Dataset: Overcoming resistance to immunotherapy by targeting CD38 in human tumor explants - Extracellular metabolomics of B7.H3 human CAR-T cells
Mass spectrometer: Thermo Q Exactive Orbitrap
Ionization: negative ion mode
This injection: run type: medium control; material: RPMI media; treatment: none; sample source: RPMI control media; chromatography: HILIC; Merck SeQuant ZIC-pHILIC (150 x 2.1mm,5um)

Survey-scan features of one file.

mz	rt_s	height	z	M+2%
163.062	199	5.2e5	-	-
199.024	199	5.1e5	-	-
171.067	199	4.1e5	-	-
189.068	200	1.1e6	-	-
223.024	200	6.3e5	-	-
198.954	200	5.6e5	-	-
257.030	201	8.8e5	-	-
379.143	201	6.5e5	-	-
144.066	201	5.9e5	-	-
343.115	201	2.9e5	-	-
226.035	201	2.6e5	-	-
300.108	201	2.5e5	-	-
242.012	202	5.6e5	-	-
166.998	203	1.6e6	1	9
152.986	203	2.8e5	-	-
135.030	206	1.0e6	-	-
264.087	206	9.1e5	1	-
117.019	206	8.1e5	-	-
258.920	206	5.5e5	-	-
217.035	206	5.1e5	-	-
71.014	206	3.7e5	-	-
203.002	206	3.4e5	-	-
161.009	207	4.7e5	-	-
232.065	209	5.7e5	-	-
124.991	210	8.7e5	-	-
337.067	210	5.9e5	1	-
168.030	210	4.0e5	-	-
139.076	210	3.4e5	-	-
193.062	211	1.4e6	1	-
210.088	211	9.7e5	-	-
369.044	211	3.8e5	-	-
218.996	211	2.6e5	-	-
147.030	214	2.9e5	-	-
167.046	215	8.0e5	-	-
203.019	216	5.4e5	-	-
87.045	217	1.5e6	-	-
255.088	217	1.4e6	-	-
227.067	217	1.2e6	-	-
284.041	217	8.6e5	-	-
200.056	217	7.6e5	-	-
